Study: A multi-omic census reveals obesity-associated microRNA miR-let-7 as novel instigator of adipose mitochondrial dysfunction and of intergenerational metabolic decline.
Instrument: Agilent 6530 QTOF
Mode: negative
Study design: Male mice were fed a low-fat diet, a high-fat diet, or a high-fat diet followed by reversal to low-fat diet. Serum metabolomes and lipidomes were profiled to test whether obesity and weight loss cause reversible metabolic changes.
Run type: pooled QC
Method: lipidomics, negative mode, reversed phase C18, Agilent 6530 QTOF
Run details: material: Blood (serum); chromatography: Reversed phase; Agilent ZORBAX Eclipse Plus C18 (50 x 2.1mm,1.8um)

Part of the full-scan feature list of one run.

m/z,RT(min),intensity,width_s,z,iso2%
225.004,4.90,2.6e3,14,-,-
775.573,4.90,1.2e3,3,-,-
241.216,4.91,2.4e3,27,-,-
1036.559,4.91,1.2e3,6,1,-
826.560,4.92,2.8e3,9,1,-
575.432,4.93,1.5e3,9,-,-
1086.583,4.93,1.4e3,10,1,-
998.562,4.93,1.3e3,9,1,-
1004.581,4.93,2.7e3,10,1,31
223.135,4.93,1.9e3,2,-,-
351.327,4.93,1.2e3,8,-,-
762.570,4.93,1.1e3,7,-,-
288.016,4.94,1.1e3,5,-,-
914.584,4.95,2.3e3,4,-,-
744.562,4.96,2.6e3,7,1,-
780.560,4.96,1.9e3,8,1,-
138.021,4.96,1.4e3,15,-,-
895.572,4.97,1.6e3,7,-,-
868.580,4.97,1.1e3,7,-,-
972.578,4.98,1.1e3,6,-,-
994.578,4.99,1.8e3,6,1,-
195.084,4.99,1.5e3,11,-,-
1110.585,5.00,1.7e3,7,1,-
1022.566,5.00,1.5e3,7,1,-
1052.579,5.00,1.3e3,8,1,46
202.034,5.00,1.3e3,10,-,-
479.362,5.00,1.1e3,8,-,-
971.582,5.01,2.3e3,8,-,-
155.000,5.02,1.7e3,2,-,-
570.508,5.03,3.3e3,6,1,-
538.482,5.03,1.4e3,11,-,-
853.581,5.03,1.4e3,6,-,-
702.543,5.03,1.3e3,6,-,-
421.158,5.03,1.2e3,5,-,-
887.894,5.03,1.1e3,7,-,-
224.025,5.03,3.2e3,14,-,-
309.179,5.03,1.9e3,6,-,-
101.004,5.03,1.8e3,7,-,-
401.138,5.03,1.4e3,10,-,-
579.401,5.04,1.4e3,10,-,-
852.574,5.05,2.3e3,7,-,-
101.001,5.05,2.1e3,7,-,-
121.031,5.05,1.8e3,14,-,-
241.068,5.05,1.3e3,3,-,-
165.040,5.06,2.7e3,6,-,-
240.065,5.06,1.9e3,3,-,-
439.378,5.06,1.9e3,19,-,-
430.154,5.06,1.3e3,4,-,-
409.310,5.07,3.2e3,26,-,-
225.060,5.07,2.5e3,6,-,-
1062.584,5.07,2.4e3,4,1,-
1138.568,5.07,1.7e3,4,1,-
91.022,5.07,1.5e3,5,-,-
219.008,5.07,1.4e3,9,-,-
1144.590,5.07,1.1e3,3,1,-
1056.567,5.07,2.2e3,4,1,-
568.492,5.07,1.9e3,6,1,-
874.546,5.07,1.3e3,2,-,-
155.000,5.08,3.0e3,12,-,-
171.132,5.08,2.0e3,4,-,-
203.028,5.09,1.4e3,8,-,-
718.482,5.09,1.3e3,8,1,-
155.003,5.10,2.9e3,16,-,-
736.492,5.10,2.1e3,4,-,-
688.492,5.10,2.0e3,6,1,-
694.482,5.10,1.4e3,4,1,-
128.034,5.10,1.4e3,19,-,-
916.579,5.10,1.3e3,8,-,-
217.162,5.10,1.2e3,4,-,-
410.314,5.10,1.2e3,21,-,-
1656.141,5.11,2.1e3,5,1,57
760.492,5.12,3.2e3,6,1,-
292.036,5.12,2.3e3,2,-,-
353.212,5.12,1.1e3,4,-,-
830.574,5.12,1.5e3,8,1,90
821.567,5.12,1.4e3,6,-,-
720.491,5.12,1.1e3,5,1,-
778.539,5.14,1.9e3,10,1,-
720.499,5.14,1.5e3,4,1,-
1480.890,5.14,1.3e3,8,1,48
176.056,5.15,1.3e3,13,-,-
156.027,5.15,1.2e3,33,-,-
616.496,5.15,1.1e3,6,-,-
878.592,5.16,1.4e3,6,1,-
449.151,5.17,1.4e3,33,-,-
236.972,5.17,1.9e3,13,-,-
902.590,5.17,1.4e3,15,1,-
851.563,5.18,1.9e3,7,-,-
869.574,5.18,1.2e3,6,-,-
850.562,5.19,3.3e3,7,1,-
1670.137,5.19,1.5e3,6,1,71
700.567,5.19,1.3e3,5,1,-
421.329,5.21,2.0e3,11,1,-
135.029,5.21,1.9e3,14,-,-
212.098,5.22,1.7e3,40,-,-
338.235,5.22,1.2e3,16,-,-
232.976,5.22,1.2e3,10,-,-
998.565,5.23,2.6e3,8,1,-
1022.564,5.23,1.3e3,9,1,-
872.584,5.24,2.0e3,5,-,-
171.134,5.24,1.6e3,6,-,-
1004.583,5.25,2.7e3,7,1,-
221.015,5.26,1.3e3,5,-,-
287.994,5.26,1.2e3,6,-,-
288.026,5.26,1.1e3,4,-,-
1028.582,5.27,1.2e3,9,1,-
340.329,5.27,1.2e3,18,-,-
297.079,5.27,1.1e3,6,-,-
217.162,5.27,1.1e3,8,-,-
269.247,5.28,1.6e3,4,-,-
725.557,5.28,1.1e3,5,1,-
366.345,5.29,2.2e3,5,-,-
594.508,5.29,1.9e3,7,1,-
1626.164,5.29,1.5e3,20,-,-
744.595,5.29,1.4e3,6,-,-
195.083,5.29,1.4e3,11,-,-
579.403,5.29,1.1e3,7,-,-
101.005,5.29,1.1e3,7,-,-
239.091,5.30,3.1e3,5,-,-
915.594,5.30,1.8e3,4,-,-
210.042,5.30,1.2e3,8,-,-
873.595,5.30,1.2e3,20,-,-
872.596,5.31,2.0e3,12,1,-
769.556,5.31,1.9e3,13,1,-
745.599,5.31,1.1e3,4,-,-
655.528,5.32,3.3e3,5,1,-
239.094,5.32,2.7e3,6,-,-
447.344,5.32,2.5e3,5,1,-
656.531,5.32,1.3e3,9,-,-
415.308,5.32,1.3e3,6,-,-
1649.151,5.32,1.3e3,8,-,-
171.132,5.33,1.7e3,7,-,-
718.538,5.33,1.1e3,6,-,-
269.244,5.34,1.6e3,12,-,-
902.592,5.34,1.2e3,2,-,-
577.447,5.36,1.9e3,9,-,-
870.587,5.36,1.6e3,4,-,-
221.012,5.36,1.2e3,6,-,-
742.572,5.36,2.3e3,5,1,-
875.576,5.36,1.9e3,5,-,-
920.570,5.36,1.7e3,7,-,-
720.498,5.36,1.6e3,9,-,-
1024.579,5.36,1.5e3,10,1,-
732.498,5.37,3.2e3,6,1,-
896.573,5.37,2.3e3,19,1,-
1650.164,5.37,1.7e3,8,1,-
101.003,5.37,1.6e3,7,-,-
746.551,5.37,1.4e3,6,-,-
768.551,5.38,3.3e3,18,-,-
792.859,5.38,1.4e3,6,-,-
284.267,5.38,1.2e3,13,-,-
668.504,5.38,1.2e3,5,1,-
847.534,5.38,1.1e3,3,-,-
850.553,5.38,1.1e3,5,-,-
657.543,5.39,2.5e3,6,1,22
1030.596,5.39,2.2e3,9,1,31
1008.555,5.39,1.1e3,3,-,-
363.248,5.40,1.7e3,5,-,-
708.495,5.40,1.4e3,13,1,-
721.502,5.40,1.2e3,7,-,-
745.531,5.41,2.9e3,5,-,-
341.111,5.41,1.3e3,6,-,-
668.509,5.41,1.1e3,3,-,-
846.543,5.41,3.0e3,2,-,-
1000.580,5.41,2.1e3,12,-,-
269.247,5.41,1.7e3,4,-,-
225.007,5.41,1.5e3,15,-,-
1627.168,5.41,1.2e3,19,1,-
583.510,5.42,2.3e3,6,1,-
1088.599,5.42,1.3e3,6,-,-
1082.585,5.42,1.3e3,12,-,-
197.049,5.43,2.4e3,61,-,-
638.470,5.44,2.4e3,6,-,-
734.511,5.45,2.1e3,8,1,-
291.008,5.45,1.9e3,10,-,-
313.076,5.45,1.6e3,6,-,-
212.096,5.45,1.3e3,5,-,-
735.513,5.45,1.2e3,3,-,-
1001.584,5.45,1.2e3,13,-,-
815.627,5.46,1.9e3,6,-,-
284.265,5.46,1.5e3,4,-,-
469.029,5.46,1.4e3,5,-,-
209.003,5.46,1.2e3,6,-,-
915.598,5.46,1.1e3,7,-,-
912.595,5.46,2.0e3,6,-,-
269.088,5.46,1.9e3,5,-,-
770.518,5.47,2.3e3,7,1,-
113.071,5.47,1.7e3,21,-,-
800.582,5.48,1.8e3,6,1,-
300.010,5.48,1.8e3,28,-,-
1602.162,5.48,1.5e3,7,1,47
353.212,5.48,1.2e3,7,-,-
746.530,5.50,2.8e3,12,-,-
155.002,5.50,2.8e3,30,-,-
155.028,5.50,1.5e3,6,-,-
795.562,5.50,1.5e3,4,-,-
389.289,5.51,2.4e3,71,-,-
203.029,5.51,1.7e3,38,-,-
825.584,5.51,2.2e3,8,-,-
297.080,5.51,1.3e3,7,-,-
977.585,5.52,2.0e3,11,1,-
1660.169,5.52,1.6e3,8,1,59
221.006,5.53,1.2e3,3,-,-
511.350,5.54,1.8e3,94,-,-
916.595,5.54,1.6e3,17,-,-
236.972,5.54,1.2e3,15,-,-
171.133,5.55,1.8e3,16,-,-
796.550,5.55,1.6e3,12,-,-
795.556,5.56,2.0e3,9,-,-
128.034,5.56,1.4e3,17,-,-
802.594,5.56,2.4e3,9,-,-
292.029,5.56,1.7e3,4,-,-
803.608,5.57,1.7e3,6,-,-
903.603,5.59,1.6e3,14,-,-
294.178,5.59,1.3e3,2,-,-
857.596,5.59,1.1e3,8,-,-
453.394,5.60,2.0e3,20,1,-
841.611,5.61,2.8e3,4,-,-
225.060,5.61,2.3e3,7,-,-
354.344,5.61,1.3e3,11,-,-
435.344,5.61,1.2e3,13,-,-
165.041,5.61,2.6e3,6,-,-
217.121,5.61,2.0e3,4,-,-
309.177,5.61,1.7e3,12,-,-
876.554,5.61,1.4e3,9,1,-
202.034,5.61,1.1e3,8,-,-
1064.601,5.62,2.5e3,9,1,27
908.596,5.62,1.4e3,8,1,-
1140.586,5.62,1.3e3,9,1,-
575.430,5.62,1.3e3,4,1,-
644.530,5.63,1.8e3,6,-,-
335.219,5.63,1.8e3,65,-,-
1058.584,5.63,1.7e3,14,-,-
253.036,5.63,1.4e3,6,-,-
856.602,5.64,2.6e3,17,1,33
727.591,5.64,2.3e3,7,-,-
373.014,5.65,1.5e3,8,-,-
116.972,5.65,1.3e3,11,-,-
321.000,5.65,1.2e3,5,-,-
340.127,5.65,1.7e3,10,-,-
388.029,5.65,1.4e3,10,-,-
276.994,5.65,1.3e3,5,-,-
291.008,5.66,2.9e3,10,-,-
469.028,5.66,2.9e3,8,-,-
276.991,5.66,1.5e3,11,-,-
171.136,5.66,1.5e3,4,-,-
101.021,5.66,1.2e3,10,-,-
113.072,5.67,2.0e3,10,-,-
422.129,5.67,1.9e3,9,-,-
269.246,5.67,1.9e3,28,-,-
253.031,5.67,1.6e3,7,-,-
563.466,5.67,1.5e3,7,-,-
61.989,5.67,1.3e3,10,-,-
159.977,5.67,1.3e3,15,-,-
806.585,5.67,1.3e3,13,1,-
551.030,5.67,1.2e3,7,-,-
160.060,5.67,1.1e3,7,-,-
277.184,5.68,2.3e3,24,-,-
269.090,5.68,1.9e3,33,-,-
341.113,5.68,1.8e3,11,-,-
143.992,5.69,3.2e3,13,-,-
1482.904,5.69,2.6e3,5,1,42
780.517,5.69,2.3e3,7,1,-
241.219,5.69,1.5e3,4,-,-
353.209,5.69,1.4e3,14,-,-
880.601,5.69,1.4e3,18,1,-
776.553,5.69,1.3e3,5,-,-
254.221,5.69,1.2e3,17,-,-
499.168,5.69,1.2e3,7,-,-
545.014,5.70,1.8e3,9,-,-
858.520,5.70,1.5e3,4,1,-
174.003,5.70,1.4e3,6,-,-
185.045,5.70,1.1e3,14,-,-
910.522,5.70,2.8e3,4,1,-
284.267,5.70,1.3e3,20,-,-
752.529,5.71,2.2e3,5,1,-
225.006,5.71,2.1e3,12,-,-
992.523,5.71,2.0e3,5,1,-
798.528,5.71,2.0e3,7,1,-
1166.603,5.71,1.2e3,8,1,-
834.538,5.72,1.1e3,4,-,-
1090.615,5.73,2.3e3,7,1,27
650.499,5.73,1.8e3,5,1,-
858.557,5.73,1.3e3,6,-,-
335.036,5.73,1.3e3,11,-,-
647.452,5.73,1.1e3,5,-,-
1172.618,5.73,1.1e3,5,1,-
876.612,5.74,2.9e3,10,1,-
1084.599,5.74,1.9e3,7,-,-
287.994,5.74,1.7e3,6,-,-
291.199,5.75,2.5e3,54,-,-
572.479,5.75,1.5e3,5,1,55
934.610,5.75,1.4e3,5,1,-
778.594,5.75,2.2e3,6,1,-
582.509,5.75,1.9e3,6,1,-
788.619,5.75,1.7e3,6,1,-
867.616,5.77,1.1e3,3,-,-
653.467,5.80,2.3e3,7,-,-
821.571,5.80,2.0e3,8,-,-
171.133,5.80,1.5e3,14,-,-
156.028,5.80,1.5e3,10,-,-
904.626,5.81,3.2e3,7,1,26
806.534,5.82,2.0e3,9,1,-
639.566,5.82,1.7e3,8,-,-
300.008,5.82,1.2e3,5,-,-
217.122,5.83,2.0e3,13,-,-
929.622,5.83,1.9e3,16,-,-
309.179,5.84,1.5e3,7,-,-
113.070,5.84,1.3e3,4,-,-
449.149,5.84,1.2e3,25,-,-
584.512,5.84,1.1e3,10,1,-
946.581,5.84,1.1e3,9,-,-
644.529,5.85,3.0e3,6,1,23
236.973,5.85,1.3e3,15,-,-
752.597,5.85,2.5e3,6,-,-
234.975,5.86,3.1e3,13,-,-
812.623,5.86,1.8e3,8,1,-
878.606,5.86,1.4e3,10,-,-
135.030,5.87,1.9e3,13,-,-
900.607,5.87,1.4e3,4,-,-
365.265,5.87,1.2e3,45,-,-
975.613,5.88,2.9e3,11,-,-
529.460,5.88,1.4e3,29,-,-
409.306,5.88,1.4e3,6,-,-
873.595,5.89,1.1e3,5,-,-
1026.596,5.90,2.7e3,11,-,-
831.546,5.90,2.6e3,3,-,-
802.609,5.90,1.1e3,9,1,-
775.547,5.90,2.2e3,8,-,-
292.030,5.90,2.0e3,5,-,-
155.001,5.92,2.5e3,8,-,-
203.031,5.92,1.4e3,7,-,-
219.006,5.92,1.3e3,14,-,-
155.028,5.92,1.3e3,6,-,-
1027.600,5.93,1.8e3,10,1,-
752.582,5.93,1.7e3,4,-,-
294.180,5.93,1.5e3,66,-,-
203.028,5.94,1.8e3,4,-,-
1108.601,5.94,1.4e3,8,1,-
212.099,5.94,1.4e3,24,-,-
353.212,5.94,1.2e3,15,-,-
352.213,5.94,2.0e3,98,-,-
822.581,5.94,1.2e3,6,-,-
1056.612,5.94,1.1e3,10,1,-
283.030,5.95,2.0e3,14,-,-
778.617,5.96,2.8e3,7,1,-
918.624,5.96,2.8e3,7,-,-
736.528,5.96,1.7e3,13,-,-
221.005,5.96,1.2e3,6,-,-
1115.618,5.96,1.2e3,9,-,-
1190.600,5.96,1.2e3,10,-,-
489.392,5.97,2.1e3,7,-,-
826.554,5.97,1.9e3,7,-,-
906.552,5.98,1.9e3,5,1,-
195.082,5.98,1.7e3,5,-,-
217.164,5.98,1.1e3,6,-,-
838.640,5.99,2.0e3,8,1,-
1114.615,5.99,1.9e3,9,-,-
740.603,5.99,1.6e3,6,1,-
800.623,5.99,1.6e3,6,1,-
529.458,5.99,1.1e3,5,-,-
919.624,5.99,1.7e3,8,1,-
450.362,5.99,1.3e3,18,-,-
988.560,5.99,1.2e3,3,1,-
283.033,6.00,2.1e3,6,-,-
113.072,6.00,1.7e3,6,-,-
988.548,6.00,1.3e3,7,1,-
369.359,6.00,1.1e3,10,-,-
202.032,6.00,1.1e3,2,-,-
902.601,6.01,3.3e3,7,-,-
976.624,6.01,2.8e3,7,1,30
223.140,6.01,1.7e3,7,-,-
248.962,6.01,1.3e3,7,-,-
369.300,6.02,2.6e3,7,1,-
792.856,6.02,1.3e3,25,-,-
622.540,6.02,1.3e3,7,-,-
292.034,6.02,1.1e3,3,-,-
203.029,6.04,1.2e3,5,-,-
628.550,6.04,1.2e3,9,-,-
770.604,6.04,2.7e3,7,1,-
637.469,6.04,1.6e3,7,1,-
309.179,6.04,1.6e3,13,-,-
467.409,6.04,1.5e3,18,-,-
600.546,6.04,1.3e3,6,-,-
1012.558,6.05,2.5e3,8,1,-
760.529,6.05,2.2e3,13,1,-
225.005,6.05,1.9e3,11,-,-
269.246,6.06,2.1e3,16,-,-
101.003,6.06,1.8e3,14,-,-
1006.539,6.06,1.4e3,6,1,-
300.012,6.06,1.4e3,6,-,-
297.082,6.06,1.3e3,25,-,-
254.220,6.06,1.2e3,28,-,-
597.352,6.07,1.2e3,13,-,-
582.544,6.08,2.1e3,6,1,-
924.583,6.08,1.4e3,9,-,-
284.267,6.08,1.4e3,24,-,-
796.586,6.09,2.4e3,9,1,-
1028.609,6.09,2.1e3,7,1,-
826.638,6.09,1.5e3,7,1,-
